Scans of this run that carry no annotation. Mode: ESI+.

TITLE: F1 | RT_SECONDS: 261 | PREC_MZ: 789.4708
| mass | Relative |
| ---: | ---: |
| 102.0584 | 1 |
| 127.0902 | 1 |
| 147.0789 | 1 |
| 168.0404 | 1 |
| 171.1167 | 1 |
| 183.1545 | 1 |
| 197.1348 | 1 |
| 286.1502 | 1 |
| 299.1410 | 1 |
| 789.4713 | 100 |

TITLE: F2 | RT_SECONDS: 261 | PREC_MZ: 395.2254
| mass | Relative |
| ---: | ---: |
| 102.0655 | 38 |
| 133.0862 | 71 |
| 144.0777 | 35 |
| 146.0967 | 22 |
| 156.1357 | 20 |
| 177.1117 | 100 |
| 205.1297 | 24 |
| 221.1350 | 26 |
| 311.1646 | 20 |
| 347.1746 | 30 |

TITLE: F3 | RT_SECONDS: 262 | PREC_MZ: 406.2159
| mass | Relative |
| ---: | ---: |
| 133.0864 | 9 |
| 144.0767 | 6 |
| 177.1127 | 8 |
| 178.1121 | 6 |
| 189.0394 | 6 |
| 220.0937 | 5 |
| 403.2060 | 6 |
| 403.7092 | 14 |
| 404.2059 | 8 |
| 406.2157 | 100 |

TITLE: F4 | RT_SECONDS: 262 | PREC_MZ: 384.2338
| mass | Relative |
| ---: | ---: |
| 111.0765 | 8 |
| 133.0864 | 26 |
| 156.1380 | 33 |
| 177.1108 | 7 |
| 178.1189 | 30 |
| 183.1477 | 48 |
| 184.1527 | 6 |
| 205.1298 | 100 |
| 247.0773 | 7 |
| 313.2065 | 8 |

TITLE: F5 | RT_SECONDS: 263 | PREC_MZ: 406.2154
| mass | Relative |
| ---: | ---: |
| 172.1135 | 18 |
| 199.1228 | 15 |
| 201.1192 | 15 |
| 219.1447 | 14 |
| 235.1730 | 13 |
| 254.1352 | 12 |
| 277.1004 | 16 |
| 404.2102 | 15 |
| 404.7147 | 13 |
| 406.2157 | 100 |

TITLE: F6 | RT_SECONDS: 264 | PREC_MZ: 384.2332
| mass | Relative |
| ---: | ---: |
| 124.0791 | 10 |
| 133.0840 | 21 |
| 140.9923 | 12 |
| 156.1367 | 51 |
| 156.1598 | 10 |
| 178.1187 | 16 |
| 183.1137 | 12 |
| 183.1476 | 40 |
| 205.1282 | 100 |
| 209.1761 | 10 |

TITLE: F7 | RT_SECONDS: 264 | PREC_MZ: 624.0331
| mass | Relative |
| ---: | ---: |
| 393.9690 | 3 |
| 415.9706 | 2 |
| 455.9846 | 3 |
| 475.9922 | 3 |
| 477.9880 | 5 |
| 540.0045 | 12 |
| 558.0156 | 4 |
| 622.0289 | 100 |
| 624.0315 | 2 |

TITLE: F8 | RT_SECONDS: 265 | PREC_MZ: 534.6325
| mass | Relative |
| ---: | ---: |
| 120.0812 | 51 |
| 129.1012 | 100 |
| 173.1275 | 49 |
| 199.1073 | 56 |
| 200.1361 | 28 |
| 201.1218 | 36 |
| 227.1004 | 70 |
| 275.1657 | 33 |
| 374.1677 | 27 |
| 460.2487 | 39 |

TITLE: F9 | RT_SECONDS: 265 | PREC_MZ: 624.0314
| mass | Relative |
| ---: | ---: |
| 393.9695 | 3 |
| 455.9864 | 2 |
| 475.9927 | 2 |
| 477.9871 | 4 |
| 540.0042 | 12 |
| 558.0149 | 4 |
| 622.0293 | 100 |
| 624.0320 | 2 |

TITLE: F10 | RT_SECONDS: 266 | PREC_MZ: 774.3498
| mass | Relative |
| ---: | ---: |
| 158.0442 | 29 |
| 203.0651 | 19 |
| 231.0598 | 48 |
| 273.0706 | 34 |
| 388.0970 | 100 |
| 389.1003 | 16 |
| 473.1867 | 39 |
| 501.1810 | 87 |
| 502.1839 | 16 |
| 572.2173 | 50 |

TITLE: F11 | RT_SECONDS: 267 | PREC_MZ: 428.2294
| mass | Relative |
| ---: | ---: |
| 133.0856 | 7 |
| 144.0737 | 3 |
| 166.0879 | 3 |
| 177.1100 | 6 |
| 199.0911 | 3 |
| 233.0699 | 3 |
| 425.2216 | 6 |
| 425.7213 | 4 |
| 426.2247 | 4 |
| 428.2291 | 100 |

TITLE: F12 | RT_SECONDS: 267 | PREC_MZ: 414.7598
| mass | Relative |
| ---: | ---: |
| 102.0672 | 16 |
| 111.0735 | 25 |
| 124.0804 | 20 |
| 133.0848 | 100 |
| 144.0757 | 16 |
| 146.0930 | 15 |
| 175.0952 | 25 |
| 177.1103 | 86 |
| 221.1381 | 24 |
| 265.0562 | 14 |

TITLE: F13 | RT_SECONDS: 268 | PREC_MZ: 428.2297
| mass | Relative |
| ---: | ---: |
| 133.0859 | 12 |
| 173.0768 | 9 |
| 177.1122 | 11 |
| 187.1074 | 11 |
| 196.1443 | 10 |
| 197.1273 | 9 |
| 207.0512 | 9 |
| 243.1168 | 10 |
| 426.2251 | 11 |
| 428.2282 | 100 |

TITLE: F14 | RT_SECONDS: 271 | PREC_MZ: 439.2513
| mass | Relative |
| ---: | ---: |
| 102.0669 | 15 |
| 131.0712 | 23 |
| 133.0845 | 100 |
| 144.0748 | 48 |
| 166.0892 | 17 |
| 177.1122 | 80 |
| 221.1369 | 15 |
| 287.1428 | 12 |
| 347.1659 | 12 |
| 419.2209 | 16 |

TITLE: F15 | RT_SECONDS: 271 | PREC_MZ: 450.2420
| mass | Relative |
| ---: | ---: |
| 133.0852 | 14 |
| 144.0759 | 5 |
| 175.0929 | 3 |
| 177.1121 | 11 |
| 218.0981 | 3 |
| 233.0674 | 4 |
| 447.2332 | 6 |
| 447.7372 | 7 |
| 448.2356 | 5 |
| 450.2428 | 100 |

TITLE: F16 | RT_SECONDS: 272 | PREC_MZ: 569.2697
| mass | Relative |
| ---: | ---: |
| 110.0711 | 65 |
| 120.0808 | 13 |
| 136.0742 | 41 |
| 166.0604 | 13 |
| 192.0999 | 17 |
| 207.1231 | 13 |
| 235.1175 | 23 |
| 237.1224 | 100 |
| 238.1254 | 20 |
| 265.1159 | 21 |

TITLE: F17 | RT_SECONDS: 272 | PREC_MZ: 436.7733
| mass | Relative |
| ---: | ---: |
| 102.0671 | 16 |
| 124.0797 | 11 |
| 133.0857 | 100 |
| 136.0736 | 9 |
| 144.0770 | 18 |
| 146.0924 | 9 |
| 155.0981 | 9 |
| 177.1115 | 58 |
| 309.1912 | 8 |
| 419.2275 | 8 |

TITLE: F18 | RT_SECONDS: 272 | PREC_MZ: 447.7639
| mass | Relative |
| ---: | ---: |
| 133.0852 | 92 |
| 144.0749 | 29 |
| 163.0299 | 25 |
| 177.1107 | 100 |
| 189.0426 | 19 |
| 218.0976 | 19 |
| 221.1392 | 26 |
| 233.0692 | 46 |
| 251.0778 | 26 |
| 277.0934 | 22 |

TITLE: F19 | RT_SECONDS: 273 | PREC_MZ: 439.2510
| mass | Relative |
| ---: | ---: |
| 110.0715 | 22 |
| 111.0710 | 18 |
| 124.0807 | 20 |
| 129.1030 | 28 |
| 133.0859 | 77 |
| 144.0770 | 32 |
| 156.0779 | 18 |
| 177.1114 | 100 |
| 187.1440 | 23 |
| 221.1369 | 24 |

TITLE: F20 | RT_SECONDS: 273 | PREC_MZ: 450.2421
| mass | Relative |
| ---: | ---: |
| 120.0803 | 12 |
| 129.1028 | 7 |
| 136.0769 | 7 |
| 174.0732 | 6 |
| 177.1123 | 10 |
| 178.1127 | 6 |
| 181.0591 | 5 |
| 447.2356 | 7 |
| 447.7373 | 8 |
| 450.2428 | 100 |

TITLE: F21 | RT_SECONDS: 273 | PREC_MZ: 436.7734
| mass | Relative |
| ---: | ---: |
| 110.0691 | 37 |
| 133.0847 | 100 |
| 144.0770 | 36 |
| 166.0895 | 29 |
| 175.0621 | 21 |
| 177.1107 | 52 |
| 180.1044 | 22 |
| 221.1381 | 33 |
| 226.1529 | 44 |
| 300.1180 | 23 |

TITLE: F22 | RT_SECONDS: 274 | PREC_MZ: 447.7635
| mass | Relative |
| ---: | ---: |
| 102.0717 | 25 |
| 120.0779 | 45 |
| 133.0853 | 100 |
| 144.0747 | 44 |
| 177.1122 | 78 |
| 201.1228 | 30 |
| 221.1394 | 52 |
| 284.1390 | 30 |
| 303.1385 | 33 |
| 313.2034 | 23 |

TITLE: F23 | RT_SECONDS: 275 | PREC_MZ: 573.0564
| mass | Relative |
| ---: | ---: |
| 110.0705 | 64 |
| 112.0901 | 28 |
| 120.0819 | 37 |
| 129.1017 | 37 |
| 156.0750 | 28 |
| 159.0753 | 100 |
| 187.0708 | 48 |
| 201.1194 | 57 |
| 229.1566 | 29 |
| 234.1206 | 29 |

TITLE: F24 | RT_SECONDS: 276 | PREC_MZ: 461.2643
| mass | Relative |
| ---: | ---: |
| 102.0669 | 19 |
| 124.0793 | 20 |
| 129.1016 | 14 |
| 131.0704 | 10 |
| 133.0858 | 100 |
| 134.0867 | 16 |
| 144.0755 | 42 |
| 166.0889 | 11 |
| 177.1112 | 71 |
| 221.1371 | 22 |

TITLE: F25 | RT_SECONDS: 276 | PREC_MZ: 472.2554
| mass | Relative |
| ---: | ---: |
| 133.0850 | 8 |
| 144.0762 | 5 |
| 166.0890 | 3 |
| 177.1109 | 7 |
| 240.1097 | 2 |
| 277.0931 | 2 |
| 469.2473 | 5 |
| 469.7501 | 8 |
| 470.2478 | 2 |
| 472.2553 | 100 |

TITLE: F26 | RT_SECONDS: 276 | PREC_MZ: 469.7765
| mass | Relative |
| ---: | ---: |
| 133.0850 | 100 |
| 144.0761 | 47 |
| 166.0889 | 27 |
| 174.0710 | 17 |
| 177.1115 | 72 |
| 218.0981 | 17 |
| 221.1371 | 20 |
| 233.0696 | 17 |
| 277.0928 | 26 |
| 447.2306 | 25 |

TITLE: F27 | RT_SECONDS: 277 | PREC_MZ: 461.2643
| mass | Relative |
| ---: | ---: |
| 102.0675 | 13 |
| 120.0802 | 11 |
| 129.1035 | 17 |
| 133.0851 | 100 |
| 144.0766 | 14 |
| 177.1111 | 39 |
| 221.1396 | 22 |
| 375.1956 | 8 |
| 393.2009 | 8 |
| 419.2213 | 9 |

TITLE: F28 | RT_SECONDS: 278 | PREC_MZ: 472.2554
| mass | Relative |
| ---: | ---: |
| 129.1014 | 6 |
| 132.0776 | 4 |
| 133.0863 | 11 |
| 144.0736 | 7 |
| 177.1121 | 9 |
| 189.0445 | 6 |
| 218.0985 | 4 |
| 469.2468 | 10 |
| 469.7468 | 7 |
| 472.2550 | 100 |

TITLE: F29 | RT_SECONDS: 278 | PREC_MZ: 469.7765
| mass | Relative |
| ---: | ---: |
| 133.0853 | 100 |
| 144.0752 | 47 |
| 166.0898 | 33 |
| 175.0989 | 22 |
| 177.1102 | 74 |
| 196.0845 | 33 |
| 221.1405 | 22 |
| 233.0666 | 28 |
| 259.0794 | 31 |
| 287.1358 | 26 |

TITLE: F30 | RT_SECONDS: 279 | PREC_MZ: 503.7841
| mass | Relative |
| ---: | ---: |
| 127.0844 | 43 |
| 129.1015 | 100 |
| 169.1336 | 47 |
| 175.1171 | 22 |
| 198.0880 | 24 |
| 216.1319 | 26 |
| 217.0820 | 38 |
| 230.1495 | 21 |
| 330.1647 | 22 |
| 502.2667 | 22 |

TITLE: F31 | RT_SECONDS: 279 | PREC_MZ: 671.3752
| mass | Relative |
| ---: | ---: |
| 120.0812 | 40 |
| 129.1009 | 100 |
| 152.0552 | 38 |
| 155.0806 | 62 |
| 159.0756 | 33 |
| 186.1272 | 32 |
| 197.1296 | 35 |
| 240.0930 | 32 |
| 413.2056 | 37 |
| 526.2832 | 31 |

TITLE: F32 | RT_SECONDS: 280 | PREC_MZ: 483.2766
| mass | Relative |
| ---: | ---: |
| 102.0677 | 39 |
| 120.0798 | 14 |
| 129.1023 | 15 |
| 131.0692 | 14 |
| 133.0854 | 100 |
| 144.0755 | 48 |
| 146.0921 | 21 |
| 166.0881 | 15 |
| 177.1111 | 67 |
| 221.1366 | 14 |

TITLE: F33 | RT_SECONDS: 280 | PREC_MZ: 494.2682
| mass | Relative |
| ---: | ---: |
| 133.0857 | 9 |
| 144.0760 | 6 |
| 166.0883 | 2 |
| 177.1104 | 7 |
| 210.1167 | 2 |
| 218.1017 | 2 |
| 491.2578 | 5 |
| 491.7614 | 5 |
| 492.2606 | 3 |
| 494.2683 | 100 |

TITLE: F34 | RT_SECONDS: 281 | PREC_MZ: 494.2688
| mass | Relative |
| ---: | ---: |
| 133.0851 | 8 |
| 144.0759 | 7 |
| 166.0920 | 3 |
| 177.1122 | 7 |
| 178.1131 | 3 |
| 218.0976 | 2 |
| 221.1348 | 2 |
| 491.2600 | 8 |
| 491.7619 | 5 |
| 494.2686 | 100 |

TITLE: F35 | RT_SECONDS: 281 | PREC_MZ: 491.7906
| mass | Relative |
| ---: | ---: |
| 102.0667 | 12 |
| 133.0854 | 100 |
| 144.0757 | 49 |
| 146.0925 | 13 |
| 166.0894 | 23 |
| 177.1107 | 66 |
| 218.0989 | 12 |
| 221.1378 | 13 |
| 233.0699 | 12 |
| 435.2229 | 11 |

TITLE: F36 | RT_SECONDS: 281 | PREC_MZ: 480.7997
| mass | Relative |
| ---: | ---: |
| 102.0665 | 21 |
| 110.0719 | 6 |
| 124.0800 | 12 |
| 133.0857 | 100 |
| 144.0765 | 22 |
| 146.0952 | 21 |
| 166.0894 | 12 |
| 177.1123 | 51 |
| 221.1389 | 10 |
| 479.2371 | 7 |

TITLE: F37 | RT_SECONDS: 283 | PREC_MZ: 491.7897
| mass | Relative |
| ---: | ---: |
| 104.0513 | 26 |
| 113.0606 | 24 |
| 133.0849 | 100 |
| 144.0748 | 37 |
| 166.0921 | 29 |
| 177.1132 | 69 |
| 188.1055 | 27 |
| 221.1375 | 28 |
| 347.1698 | 30 |
| 469.2488 | 24 |

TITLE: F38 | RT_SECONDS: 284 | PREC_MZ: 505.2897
| mass | Relative |
| ---: | ---: |
| 102.0675 | 24 |
| 124.0800 | 19 |
| 131.0678 | 10 |
| 133.0852 | 100 |
| 144.0756 | 34 |
| 155.0978 | 15 |
| 166.0895 | 22 |
| 177.1104 | 71 |
| 188.1030 | 15 |
| 221.1350 | 16 |

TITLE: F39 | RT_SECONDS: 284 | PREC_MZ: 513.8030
| mass | Relative |
| ---: | ---: |
| 129.1024 | 10 |
| 133.0852 | 100 |
| 144.0761 | 64 |
| 155.0967 | 15 |
| 166.0880 | 29 |
| 177.1110 | 95 |
| 178.1134 | 9 |
| 188.1032 | 24 |
| 221.1366 | 25 |
| 491.2548 | 10 |

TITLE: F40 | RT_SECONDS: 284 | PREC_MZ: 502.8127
| mass | Relative |
| ---: | ---: |
| 102.0670 | 32 |
| 124.0798 | 18 |
| 133.0854 | 100 |
| 134.0899 | 14 |
| 144.0760 | 26 |
| 146.0931 | 9 |
| 155.0962 | 10 |
| 166.0872 | 10 |
| 177.1113 | 68 |
| 221.1365 | 17 |

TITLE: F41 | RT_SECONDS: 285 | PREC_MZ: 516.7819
| mass | Relative |
| ---: | ---: |
| 133.0849 | 12 |
| 144.0759 | 12 |
| 166.0883 | 3 |
| 177.1112 | 10 |
| 178.1154 | 2 |
| 188.1034 | 2 |
| 221.1377 | 3 |
| 513.7742 | 4 |
| 514.2747 | 4 |
| 516.7827 | 100 |

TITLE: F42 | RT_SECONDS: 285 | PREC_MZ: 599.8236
| mass | Relative |
| ---: | ---: |
| 129.1018 | 38 |
| 155.0803 | 18 |
| 159.0916 | 15 |
| 169.1331 | 100 |
| 197.1273 | 40 |
| 216.1324 | 54 |
| 229.1532 | 53 |
| 286.1730 | 23 |
| 312.1519 | 58 |
| 313.1523 | 15 |

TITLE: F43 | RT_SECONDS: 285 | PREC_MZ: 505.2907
| mass | Relative |
| ---: | ---: |
| 102.0681 | 23 |
| 124.0826 | 10 |
| 133.0855 | 100 |
| 144.0761 | 30 |
| 146.0917 | 9 |
| 166.0901 | 17 |
| 175.0962 | 10 |
| 177.1112 | 68 |
| 221.1367 | 15 |
| 287.1454 | 9 |

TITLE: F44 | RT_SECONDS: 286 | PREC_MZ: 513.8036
| mass | Relative |
| ---: | ---: |
| 102.0662 | 20 |
| 124.0797 | 14 |
| 133.0855 | 100 |
| 144.0765 | 51 |
| 166.0890 | 26 |
| 175.0950 | 16 |
| 177.1100 | 100 |
| 188.0997 | 18 |
| 221.1369 | 28 |
| 261.1300 | 16 |

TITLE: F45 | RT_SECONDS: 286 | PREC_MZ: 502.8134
| mass | Relative |
| ---: | ---: |
| 102.0668 | 11 |
| 111.0700 | 16 |
| 133.0851 | 100 |
| 134.0894 | 7 |
| 144.0740 | 18 |
| 177.1112 | 47 |
| 178.1152 | 8 |
| 185.1609 | 7 |
| 221.1389 | 12 |
| 375.1966 | 8 |

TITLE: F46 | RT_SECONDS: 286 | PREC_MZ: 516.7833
| mass | Relative |
| ---: | ---: |
| 130.0640 | 3 |
| 133.0844 | 9 |
| 136.0779 | 5 |
| 144.0760 | 8 |
| 152.0547 | 3 |
| 177.1126 | 8 |
| 181.0634 | 3 |
| 513.7730 | 5 |
| 514.2733 | 4 |
| 516.7822 | 100 |

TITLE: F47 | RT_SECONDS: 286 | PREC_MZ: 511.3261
| mass | Relative |
| ---: | ---: |
| 102.0684 | 23 |
| 133.0866 | 100 |
| 136.0754 | 20 |
| 144.0754 | 57 |
| 146.0948 | 19 |
| 155.0998 | 20 |
| 166.0874 | 33 |
| 177.1116 | 47 |
| 221.1388 | 36 |
| 262.1210 | 20 |

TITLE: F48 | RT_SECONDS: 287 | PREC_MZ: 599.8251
| mass | Relative |
| ---: | ---: |
| 115.0825 | 29 |
| 129.1008 | 100 |
| 169.1332 | 69 |
| 201.1263 | 36 |
| 229.1556 | 39 |
| 255.1149 | 35 |
| 285.1228 | 34 |
| 301.1166 | 39 |
| 301.1548 | 30 |
| 312.1528 | 35 |

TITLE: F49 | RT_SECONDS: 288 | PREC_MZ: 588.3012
| mass | Relative |
| ---: | ---: |
| 110.0717 | 34 |
| 129.1005 | 100 |
| 133.0858 | 41 |
| 144.0758 | 56 |
| 173.1268 | 33 |
| 175.0890 | 36 |
| 231.1130 | 34 |
| 558.0160 | 36 |
| 581.3077 | 84 |
| 581.8170 | 52 |

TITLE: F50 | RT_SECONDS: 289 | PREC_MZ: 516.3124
| mass | Relative |
| ---: | ---: |
| 102.0670 | 35 |
| 115.0777 | 7 |
| 117.0898 | 6 |
| 124.0799 | 32 |
| 131.0711 | 6 |
| 133.0853 | 100 |
| 146.0923 | 18 |
| 155.0982 | 20 |
| 177.1113 | 31 |
| 221.1330 | 6 |

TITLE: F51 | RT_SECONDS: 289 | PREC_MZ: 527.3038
| mass | Relative |
| ---: | ---: |
| 124.0795 | 15 |
| 133.0855 | 100 |
| 134.0883 | 11 |
| 144.0763 | 25 |
| 146.0939 | 12 |
| 155.1000 | 11 |
| 166.0890 | 23 |
| 177.1114 | 59 |
| 188.1022 | 13 |
| 221.1356 | 18 |

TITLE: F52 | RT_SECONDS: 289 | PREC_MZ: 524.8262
| mass | Relative |
| ---: | ---: |
| 102.0674 | 28 |
| 124.0789 | 18 |
| 133.0852 | 100 |
| 134.0875 | 10 |
| 144.0757 | 18 |
| 146.0927 | 13 |
| 166.0889 | 10 |
| 177.1113 | 67 |
| 221.1361 | 14 |
| 523.2717 | 14 |

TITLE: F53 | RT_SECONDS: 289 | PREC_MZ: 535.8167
| mass | Relative |
| ---: | ---: |
| 102.0662 | 11 |
| 133.0852 | 100 |
| 134.0894 | 13 |
| 144.0764 | 57 |
| 146.0925 | 11 |
| 166.0895 | 35 |
| 177.1112 | 89 |
| 188.1009 | 16 |
| 221.1379 | 23 |
| 277.0957 | 11 |

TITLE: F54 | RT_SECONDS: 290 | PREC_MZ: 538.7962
| mass | Relative |
| ---: | ---: |
| 133.0856 | 13 |
| 134.0888 | 3 |
| 144.0773 | 7 |
| 166.0869 | 7 |
| 177.1110 | 11 |
| 188.1013 | 3 |
| 535.7867 | 5 |
| 536.2877 | 5 |
| 537.2690 | 3 |
| 538.7964 | 100 |

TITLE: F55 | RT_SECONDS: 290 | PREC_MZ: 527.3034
| mass | Relative |
| ---: | ---: |
| 102.0680 | 13 |
| 129.1015 | 13 |
| 133.0848 | 100 |
| 134.0885 | 11 |
| 144.0765 | 45 |
| 155.1003 | 26 |
| 166.0901 | 20 |
| 177.1113 | 46 |
| 178.1109 | 12 |
| 221.1376 | 19 |

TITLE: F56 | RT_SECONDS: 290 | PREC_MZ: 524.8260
| mass | Relative |
| ---: | ---: |
| 102.0667 | 17 |
| 124.0784 | 23 |
| 133.0847 | 100 |
| 144.0751 | 19 |
| 146.0918 | 14 |
| 166.0886 | 13 |
| 177.1110 | 58 |
| 178.1140 | 12 |
| 221.1362 | 27 |
| 523.2646 | 12 |

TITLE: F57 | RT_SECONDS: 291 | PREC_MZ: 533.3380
| mass | Relative |
| ---: | ---: |
| 102.0657 | 23 |
| 111.0741 | 23 |
| 120.0827 | 31 |
| 124.0790 | 26 |
| 133.0851 | 100 |
| 144.0763 | 83 |
| 177.1105 | 71 |
| 187.1069 | 23 |
| 221.1370 | 33 |
| 257.1155 | 25 |

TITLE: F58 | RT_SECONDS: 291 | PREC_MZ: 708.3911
| mass | Relative |
| ---: | ---: |
| 120.0797 | 100 |
| 129.1009 | 71 |
| 136.0758 | 21 |
| 187.0681 | 22 |
| 233.1634 | 80 |
| 261.1574 | 57 |
| 262.1620 | 29 |
| 270.1375 | 23 |
| 310.1763 | 28 |
| 397.2079 | 25 |

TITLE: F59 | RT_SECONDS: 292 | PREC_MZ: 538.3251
| mass | Relative |
| ---: | ---: |
| 102.0666 | 32 |
| 117.0902 | 7 |
| 124.0814 | 36 |
| 133.0857 | 100 |
| 146.0947 | 14 |
| 155.0979 | 14 |
| 164.1023 | 6 |
| 177.1104 | 34 |
| 178.1169 | 6 |
| 221.1347 | 10 |

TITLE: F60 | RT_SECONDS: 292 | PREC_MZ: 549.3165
| mass | Relative |
| ---: | ---: |
| 102.0675 | 16 |
| 124.0799 | 11 |
| 133.0854 | 100 |
| 144.0768 | 37 |
| 155.0971 | 19 |
| 166.0896 | 27 |
| 177.1113 | 72 |
| 178.1155 | 9 |
| 188.1007 | 8 |
| 221.1357 | 16 |

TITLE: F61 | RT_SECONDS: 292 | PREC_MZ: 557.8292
| mass | Relative |
| ---: | ---: |
| 102.0679 | 15 |
| 129.1014 | 9 |
| 133.0854 | 100 |
| 144.0760 | 75 |
| 166.0889 | 45 |
| 175.0969 | 10 |
| 177.1115 | 70 |
| 188.1019 | 19 |
| 210.1149 | 10 |
| 221.1367 | 35 |

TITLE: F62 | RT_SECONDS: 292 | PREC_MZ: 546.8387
| mass | Relative |
| ---: | ---: |
| 102.0671 | 22 |
| 124.0802 | 17 |
| 131.0699 | 13 |
| 133.0850 | 100 |
| 144.0762 | 31 |
| 146.0920 | 16 |
| 155.0983 | 17 |
| 166.0904 | 19 |
| 177.1109 | 73 |
| 221.1372 | 9 |

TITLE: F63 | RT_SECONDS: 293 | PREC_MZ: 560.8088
| mass | Relative |
| ---: | ---: |
| 133.0851 | 13 |
| 144.0766 | 8 |
| 166.0892 | 4 |
| 177.1114 | 8 |
| 178.1138 | 3 |
| 188.1018 | 3 |
| 221.1353 | 3 |
| 557.7984 | 2 |
| 558.3008 | 5 |
| 560.8100 | 100 |

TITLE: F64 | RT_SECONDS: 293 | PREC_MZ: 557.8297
| mass | Relative |
| ---: | ---: |
| 124.0811 | 12 |
| 133.0854 | 100 |
| 134.0897 | 12 |
| 144.0757 | 66 |
| 146.0923 | 10 |
| 166.0893 | 35 |
| 177.1105 | 69 |
| 188.1025 | 26 |
| 221.1374 | 23 |
| 265.1632 | 13 |

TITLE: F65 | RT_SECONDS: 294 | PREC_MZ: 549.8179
| mass | Relative |
| ---: | ---: |
| 102.0654 | 19 |
| 133.0851 | 100 |
| 144.0760 | 28 |
| 152.0561 | 23 |
| 166.0880 | 41 |
| 173.1267 | 12 |
| 177.1109 | 72 |
| 188.1023 | 14 |
| 221.1376 | 26 |
| 331.1726 | 12 |

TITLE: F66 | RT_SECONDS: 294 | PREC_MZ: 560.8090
| mass | Relative |
| ---: | ---: |
| 129.0998 | 7 |
| 133.0847 | 37 |
| 144.0747 | 16 |
| 146.0916 | 6 |
| 173.1265 | 6 |
| 177.1120 | 14 |
| 193.1322 | 5 |
| 201.1242 | 6 |
| 227.1738 | 6 |
| 560.8089 | 100 |

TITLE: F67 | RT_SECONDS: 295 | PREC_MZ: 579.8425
| mass | Relative |
| ---: | ---: |
| 129.1017 | 10 |
| 133.0854 | 100 |
| 144.0763 | 62 |
| 155.0970 | 11 |
| 166.0887 | 35 |
| 177.1113 | 70 |
| 188.1022 | 18 |
| 210.1160 | 11 |
| 221.1364 | 20 |
| 232.1236 | 10 |

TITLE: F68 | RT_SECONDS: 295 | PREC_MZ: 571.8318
| mass | Relative |
| ---: | ---: |
| 102.0665 | 18 |
| 133.0853 | 100 |
| 144.0761 | 57 |
| 146.0924 | 12 |
| 155.0968 | 12 |
| 166.0877 | 35 |
| 177.1112 | 71 |
| 188.1029 | 12 |
| 212.1023 | 11 |
| 221.1382 | 30 |

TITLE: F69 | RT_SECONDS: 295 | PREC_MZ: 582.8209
| mass | Relative |
| ---: | ---: |
| 133.0852 | 10 |
| 144.0757 | 8 |
| 166.0894 | 6 |
| 177.1108 | 11 |
| 188.1008 | 3 |
| 221.1367 | 3 |
| 579.3104 | 3 |
| 579.8152 | 2 |
| 580.3156 | 3 |
| 582.8226 | 100 |

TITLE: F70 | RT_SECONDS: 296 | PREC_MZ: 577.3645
| mass | Relative |
| ---: | ---: |
| 102.0673 | 9 |
| 124.0806 | 11 |
| 133.0855 | 100 |
| 144.0765 | 49 |
| 155.0989 | 9 |
| 166.0887 | 35 |
| 177.1108 | 61 |
| 188.1014 | 13 |
| 221.1366 | 17 |
| 559.2968 | 8 |

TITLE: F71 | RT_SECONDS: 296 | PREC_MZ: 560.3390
| mass | Relative |
| ---: | ---: |
| 102.0665 | 42 |
| 110.0709 | 7 |
| 124.0800 | 24 |
| 129.1015 | 8 |
| 133.0854 | 100 |
| 134.0901 | 7 |
| 146.0932 | 11 |
| 155.0978 | 8 |
| 168.1086 | 8 |
| 177.1114 | 38 |

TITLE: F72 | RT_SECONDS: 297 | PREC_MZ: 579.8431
| mass | Relative |
| ---: | ---: |
| 102.0670 | 21 |
| 110.0716 | 14 |
| 129.1005 | 19 |
| 133.0850 | 98 |
| 144.0766 | 96 |
| 155.1003 | 16 |
| 166.0888 | 43 |
| 177.1107 | 100 |
| 188.1010 | 20 |
| 221.1371 | 41 |

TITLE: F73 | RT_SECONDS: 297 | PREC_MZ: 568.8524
| mass | Relative |
| ---: | ---: |
| 102.0672 | 14 |
| 124.0813 | 17 |
| 133.0847 | 100 |
| 144.0753 | 35 |
| 146.0920 | 13 |
| 155.1003 | 21 |
| 166.0885 | 16 |
| 177.1110 | 67 |
| 221.1356 | 17 |
| 567.2961 | 11 |

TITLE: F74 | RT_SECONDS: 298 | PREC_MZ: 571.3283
| mass | Relative |
| ---: | ---: |
| 110.0711 | 21 |
| 120.0813 | 26 |
| 129.1002 | 40 |
| 133.0852 | 100 |
| 136.0732 | 15 |
| 144.0767 | 32 |
| 146.0950 | 15 |
| 166.0920 | 26 |
| 177.1114 | 92 |
| 221.1354 | 23 |

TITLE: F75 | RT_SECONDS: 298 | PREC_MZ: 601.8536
| mass | Relative |
| ---: | ---: |
| 102.0672 | 14 |
| 133.0849 | 100 |
| 144.0765 | 83 |
| 155.0982 | 17 |
| 166.0891 | 72 |
| 177.1112 | 86 |
| 178.1150 | 12 |
| 188.1013 | 32 |
| 210.1148 | 12 |
| 221.1382 | 29 |

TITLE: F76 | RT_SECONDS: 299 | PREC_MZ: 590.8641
| mass | Relative |
| ---: | ---: |
| 102.0672 | 17 |
| 124.0801 | 18 |
| 133.0854 | 100 |
| 144.0759 | 32 |
| 146.0938 | 11 |
| 155.0983 | 13 |
| 166.0889 | 17 |
| 177.1107 | 73 |
| 188.1018 | 12 |
| 221.1364 | 23 |

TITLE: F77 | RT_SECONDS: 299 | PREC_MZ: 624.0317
| mass | Relative |
| ---: | ---: |
| 393.9685 | 3 |
| 455.9860 | 3 |
| 475.9919 | 3 |
| 477.9875 | 5 |
| 540.0043 | 12 |
| 558.0142 | 3 |
| 622.0284 | 100 |
| 624.0303 | 2 |

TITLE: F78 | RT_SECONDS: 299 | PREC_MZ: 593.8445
| mass | Relative |
| ---: | ---: |
| 102.0674 | 16 |
| 124.0802 | 13 |
| 133.0854 | 100 |
| 144.0763 | 50 |
| 155.0974 | 11 |
| 166.0895 | 28 |
| 177.1115 | 78 |
| 178.1145 | 14 |
| 188.1036 | 16 |
| 221.1377 | 21 |

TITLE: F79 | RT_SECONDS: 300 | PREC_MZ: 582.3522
| mass | Relative |
| ---: | ---: |
| 102.0676 | 40 |
| 111.0730 | 9 |
| 124.0797 | 49 |
| 131.0689 | 7 |
| 133.0856 | 100 |
| 134.0882 | 8 |
| 136.0759 | 7 |
| 146.0930 | 15 |
| 155.0969 | 32 |
| 177.1118 | 48 |

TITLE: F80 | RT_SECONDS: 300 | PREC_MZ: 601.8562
| mass | Relative |
| ---: | ---: |
| 102.0670 | 12 |
| 131.0686 | 8 |
| 133.0856 | 100 |
| 144.0761 | 41 |
| 155.0978 | 9 |
| 166.0889 | 42 |
| 177.1113 | 59 |
| 188.1022 | 21 |
| 221.1358 | 16 |
| 265.1615 | 10 |

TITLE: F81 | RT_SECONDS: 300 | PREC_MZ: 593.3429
| mass | Relative |
| ---: | ---: |
| 102.0686 | 14 |
| 124.0812 | 10 |
| 131.0682 | 11 |
| 133.0857 | 100 |
| 144.0762 | 33 |
| 146.0930 | 8 |
| 155.0985 | 10 |
| 166.0890 | 24 |
| 177.1115 | 59 |
| 221.1387 | 19 |

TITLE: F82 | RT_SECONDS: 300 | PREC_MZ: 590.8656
| mass | Relative |
| ---: | ---: |
| 102.0674 | 35 |
| 124.0799 | 14 |
| 133.0855 | 100 |
| 134.0872 | 14 |
| 144.0760 | 26 |
| 146.0926 | 11 |
| 166.0897 | 14 |
| 177.1117 | 74 |
| 210.1171 | 11 |
| 221.1366 | 26 |

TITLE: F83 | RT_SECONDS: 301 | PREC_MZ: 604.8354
| mass | Relative |
| ---: | ---: |
| 102.0694 | 6 |
| 129.1037 | 4 |
| 131.0695 | 4 |
| 133.0852 | 17 |
| 144.0771 | 9 |
| 166.0890 | 9 |
| 177.1107 | 13 |
| 188.1033 | 5 |
| 602.3319 | 4 |
| 604.8361 | 100 |

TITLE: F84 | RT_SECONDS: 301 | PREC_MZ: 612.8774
| mass | Relative |
| ---: | ---: |
| 102.0664 | 20 |
| 124.0800 | 14 |
| 133.0858 | 100 |
| 144.0757 | 35 |
| 146.0918 | 19 |
| 155.0974 | 20 |
| 166.0891 | 23 |
| 177.1106 | 88 |
| 188.1010 | 15 |
| 221.1362 | 20 |

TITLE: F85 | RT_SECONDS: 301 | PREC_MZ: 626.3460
| mass | Relative |
| ---: | ---: |
| 133.0857 | 9 |
| 144.0763 | 11 |
| 166.0902 | 8 |
| 177.1112 | 11 |
| 541.0066 | 4 |
| 623.0294 | 27 |
| 623.3403 | 5 |
| 623.8383 | 6 |
| 624.0324 | 10 |
| 626.3469 | 100 |

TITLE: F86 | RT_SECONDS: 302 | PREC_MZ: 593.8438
| mass | Relative |
| ---: | ---: |
| 120.0808 | 31 |
| 129.1024 | 27 |
| 133.0610 | 31 |
| 133.0855 | 100 |
| 136.0737 | 29 |
| 144.0772 | 73 |
| 166.0875 | 53 |
| 177.1124 | 59 |
| 219.1185 | 25 |
| 221.1373 | 39 |

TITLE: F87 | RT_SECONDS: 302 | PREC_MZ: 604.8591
| mass | Relative |
| ---: | ---: |
| 102.0668 | 43 |
| 111.0728 | 8 |
| 124.0794 | 42 |
| 133.0855 | 100 |
| 134.0871 | 6 |
| 146.0940 | 21 |
| 155.0980 | 29 |
| 168.1054 | 10 |
| 175.0957 | 5 |
| 177.1110 | 54 |

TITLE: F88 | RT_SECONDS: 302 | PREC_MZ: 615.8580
| mass | Relative |
| ---: | ---: |
| 102.0670 | 12 |
| 124.0807 | 14 |
| 133.0854 | 100 |
| 144.0763 | 45 |
| 155.0976 | 10 |
| 166.0889 | 33 |
| 177.1110 | 70 |
| 178.1156 | 10 |
| 188.1022 | 10 |
| 221.1360 | 24 |

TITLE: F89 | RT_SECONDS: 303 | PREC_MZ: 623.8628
| mass | Relative |
| ---: | ---: |
| 133.0843 | 3 |
| 177.1091 | 2 |
| 393.9660 | 3 |
| 455.9809 | 2 |
| 475.9875 | 3 |
| 477.9831 | 4 |
| 539.9993 | 11 |
| 558.0090 | 3 |
| 622.0233 | 100 |

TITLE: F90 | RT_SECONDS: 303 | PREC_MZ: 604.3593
| mass | Relative |
| ---: | ---: |
| 102.0657 | 54 |
| 124.0795 | 26 |
| 133.0844 | 100 |
| 134.0874 | 17 |
| 146.0913 | 17 |
| 155.0958 | 37 |
| 159.0908 | 12 |
| 177.1091 | 59 |
| 199.1225 | 9 |
| 221.1366 | 9 |

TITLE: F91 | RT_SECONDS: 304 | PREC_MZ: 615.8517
| mass | Relative |
| ---: | ---: |
| 124.0776 | 12 |
| 133.0841 | 100 |
| 134.0878 | 12 |
| 144.0756 | 34 |
| 155.0972 | 13 |
| 166.0869 | 28 |
| 177.1096 | 72 |
| 178.1127 | 13 |
| 188.1004 | 19 |
| 221.1360 | 13 |

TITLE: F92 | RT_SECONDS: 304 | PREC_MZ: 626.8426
| mass | Relative |
| ---: | ---: |
| 102.0655 | 7 |
| 129.1007 | 7 |
| 133.0840 | 31 |
| 144.0744 | 10 |
| 155.0957 | 7 |
| 177.1096 | 18 |
| 623.0208 | 10 |
| 624.0257 | 37 |
| 625.0281 | 7 |
| 626.8404 | 100 |

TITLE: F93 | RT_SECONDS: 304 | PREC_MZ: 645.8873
| mass | Relative |
| ---: | ---: |
| 133.0863 | 100 |
| 144.0777 | 80 |
| 155.0995 | 10 |
| 166.0901 | 64 |
| 177.1126 | 75 |
| 188.1042 | 31 |
| 210.1173 | 12 |
| 221.1394 | 34 |
| 265.1653 | 10 |
| 331.1752 | 10 |

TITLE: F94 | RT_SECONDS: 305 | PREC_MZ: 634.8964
| mass | Relative |
| ---: | ---: |
| 102.0678 | 16 |
| 124.0817 | 18 |
| 133.0867 | 100 |
| 144.0769 | 23 |
| 146.0940 | 9 |
| 155.0994 | 11 |
| 166.0900 | 14 |
| 177.1125 | 60 |
| 188.1056 | 12 |
| 221.1396 | 20 |

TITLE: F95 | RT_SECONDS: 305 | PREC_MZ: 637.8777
| mass | Relative |
| ---: | ---: |
| 102.0679 | 16 |
| 124.0830 | 12 |
| 133.0867 | 100 |
| 134.0899 | 13 |
| 144.0775 | 53 |
| 155.0999 | 22 |
| 166.0908 | 36 |
| 177.1125 | 90 |
| 188.1040 | 21 |
| 221.1389 | 36 |

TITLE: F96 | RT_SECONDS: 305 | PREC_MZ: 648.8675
| mass | Relative |
| ---: | ---: |
| 133.0869 | 12 |
| 144.0771 | 12 |
| 166.0908 | 10 |
| 177.1133 | 10 |
| 188.1029 | 5 |
| 210.1174 | 2 |
| 221.1389 | 4 |
| 645.8574 | 4 |
| 646.3599 | 2 |
| 648.8671 | 100 |

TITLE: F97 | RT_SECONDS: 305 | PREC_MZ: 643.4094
| mass | Relative |
| ---: | ---: |
| 102.0683 | 11 |
| 124.0809 | 10 |
| 133.0870 | 100 |
| 144.0773 | 37 |
| 166.0900 | 32 |
| 177.1126 | 66 |
| 188.1029 | 19 |
| 210.1180 | 16 |
| 221.1392 | 26 |
| 641.3572 | 13 |

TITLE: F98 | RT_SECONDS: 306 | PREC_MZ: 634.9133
| mass | Relative |
| ---: | ---: |
| 102.0694 | 9 |
| 124.0836 | 10 |
| 131.0754 | 12 |
| 133.0901 | 100 |
| 144.0821 | 25 |
| 146.0987 | 9 |
| 166.0943 | 11 |
| 177.1180 | 48 |
| 213.0922 | 8 |
| 221.1441 | 21 |

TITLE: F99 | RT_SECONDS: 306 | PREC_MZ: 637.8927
| mass | Relative |
| ---: | ---: |
| 131.0754 | 12 |
| 133.0907 | 100 |
| 134.0928 | 12 |
| 144.0809 | 42 |
| 166.0955 | 23 |
| 177.1166 | 61 |
| 178.1216 | 12 |
| 188.1087 | 16 |
| 210.1209 | 12 |
| 221.1450 | 15 |

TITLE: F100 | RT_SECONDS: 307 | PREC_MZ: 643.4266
| mass | Relative |
| ---: | ---: |
| 102.0708 | 31 |
| 124.0867 | 20 |
| 129.1061 | 20 |
| 133.0891 | 100 |
| 144.0816 | 62 |
| 166.0933 | 71 |
| 177.1165 | 67 |
| 188.1070 | 24 |
| 221.1470 | 32 |
| 641.3593 | 18 |

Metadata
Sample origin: Homo sapiens
Instrument: maXis
This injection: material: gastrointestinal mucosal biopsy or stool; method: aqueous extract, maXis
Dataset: Human dataset
Repository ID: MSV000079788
